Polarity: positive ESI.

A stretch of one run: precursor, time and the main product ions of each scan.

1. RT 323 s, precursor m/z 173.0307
strong (>30%): 122.019 150.014
medium (5-30%): 99.003 125.961 130.967 131.968 132.004 148.976 149.940 149.980
weak (<5%): 80.993 81.070 95.086 109.065 109.101 114.092 131.118 149.961

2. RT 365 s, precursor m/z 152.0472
strong (>30%): 152.047
medium (5-30%): 88.004 97.010
weak (<5%): 92.949 96.995 100.014 110.060 111.020 115.964 116.972 118.022 119.035 124.076 129.020 133.974 134.060 138.980

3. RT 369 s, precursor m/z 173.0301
strong (>30%): 122.019 150.014
medium (5-30%): 99.003 127.075 132.004 148.977 149.980
weak (<5%): 95.086 107.950 109.065 109.101 114.091 125.961 130.967 131.969 137.096 149.941 155.107

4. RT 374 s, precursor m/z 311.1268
strong (>30%): 216.055
medium (5-30%): 84.960 188.059 198.044 234.065 311.126
weak (<5%): 102.970 206.070 239.070

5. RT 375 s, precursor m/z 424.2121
strong (>30%): 216.054 311.127
medium (5-30%): 84.960 198.043 234.065
weak (<5%): 188.059 329.137

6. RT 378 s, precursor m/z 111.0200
strong (>30%): 79.018 88.004 97.010
medium (5-30%): 88.023
weak (<5%): 106.015

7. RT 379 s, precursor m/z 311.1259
strong (>30%): 216.054
medium (5-30%): 84.960 188.059 198.043 234.065 311.127
weak (<5%): 102.970 170.049 206.070 239.070

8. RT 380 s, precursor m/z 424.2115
strong (>30%): 216.054 311.127
medium (5-30%): 84.960 198.043 234.065
weak (<5%): 188.059 329.138

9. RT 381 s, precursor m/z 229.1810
strong (>30%): 114.091 115.095 116.097

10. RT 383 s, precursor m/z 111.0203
strong (>30%): 79.018 88.004 97.010
medium (5-30%): 88.023
weak (<5%): 106.015

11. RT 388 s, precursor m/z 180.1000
strong (>30%): 110.060 122.060 180.100
weak (<5%): 97.991 116.002 152.107 162.055 162.090

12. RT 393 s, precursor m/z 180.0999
strong (>30%): 110.060 122.060 180.100
weak (<5%): 97.991 116.002 162.091

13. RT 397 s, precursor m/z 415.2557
strong (>30%): 89.060 133.086
medium (5-30%): 86.096 183.359
weak (<5%): 89.795

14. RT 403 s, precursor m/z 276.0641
strong (>30%): 185.082 220.051 276.064
medium (5-30%): 107.060
weak (<5%): 99.044 127.039 138.055 221.059

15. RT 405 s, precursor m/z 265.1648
strong (>30%): 81.070 117.091 120.081 135.102
medium (5-30%): 86.082 95.049 95.085 97.962 99.080 123.081 201.043 219.055 247.154

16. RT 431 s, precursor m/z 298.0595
strong (>30%): 185.082 220.051 298.059
medium (5-30%): 107.060 246.054
weak (<5%): 114.034 170.071 184.074 210.077 237.030 243.045 263.092

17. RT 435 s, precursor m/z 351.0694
strong (>30%): 173.095 205.084 351.069
medium (5-30%): 287.106
weak (<5%): 150.910 294.920

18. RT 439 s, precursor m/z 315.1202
strong (>30%): 149.060
medium (5-30%): 105.034 133.065

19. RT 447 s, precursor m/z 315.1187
strong (>30%): 149.060
medium (5-30%): 105.034 133.065
weak (<5%): 95.085 156.011

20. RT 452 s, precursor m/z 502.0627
strong (>30%): 185.082 205.040 220.051 237.030 297.089
medium (5-30%): 107.060 232.169 259.097 260.104 261.114 262.120 295.073 296.082 311.068 327.064 328.072 439.087 474.054
weak (<5%): 293.103 294.066 299.068 326.055

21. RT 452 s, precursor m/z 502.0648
strong (>30%): 185.082 205.040 220.051 232.170 237.030 297.090
medium (5-30%): 295.074 296.082 311.068 327.064 328.072 439.087 474.057
weak (<5%): 79.029 84.044 91.943 92.907 107.060 136.878 156.012 167.073 261.114 262.124 293.104 326.060 331.868 346.000 472.881

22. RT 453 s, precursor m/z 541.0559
strong (>30%): 156.011 271.031
medium (5-30%): 92.049 108.044
weak (<5%): 116.028

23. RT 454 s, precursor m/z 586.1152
strong (>30%): 156.011 271.031
medium (5-30%): 108.044
weak (<5%): 92.049 116.028

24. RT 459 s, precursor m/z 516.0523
strong (>30%): 185.082 205.040 220.051 237.030
medium (5-30%): 107.060 295.073 297.089 311.067 326.055 327.066 328.071 488.047
weak (<5%): 259.097 260.105 261.113 296.080 337.311 388.106 389.117

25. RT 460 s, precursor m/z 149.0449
strong (>30%): 91.057 105.033 149.045
medium (5-30%): 75.026 93.037
weak (<5%): 93.070 95.049 133.012

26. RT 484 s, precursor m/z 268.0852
strong (>30%): 227.059 245.070 263.080
medium (5-30%): 135.032 201.080 250.180
weak (<5%): 171.033 189.044 219.091 221.957 250.144

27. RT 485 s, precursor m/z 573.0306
strong (>30%): 156.011 287.017
medium (5-30%): 92.049 108.044 157.015 158.007 285.020 289.013
weak (<5%): 110.060 132.014 286.023 288.019

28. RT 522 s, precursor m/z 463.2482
strong (>30%): 463.249
medium (5-30%): 209.107 280.159 405.171 421.204 447.218 448.226
weak (<5%): 80.948 86.096 133.065 169.882 179.788 188.107 208.084 219.175 237.102 247.182 266.713 279.148 281.166 406.179

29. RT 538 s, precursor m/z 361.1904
strong (>30%): 205.040 237.030 361.190
medium (5-30%): 128.143 170.071 234.054
weak (<5%): 206.048 255.160

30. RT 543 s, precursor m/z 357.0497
strong (>30%): 91.057 342.997
medium (5-30%): 219.174 324.986
weak (<5%): 75.026 93.037 114.073 241.158 259.169 276.195 277.180 312.216 341.016
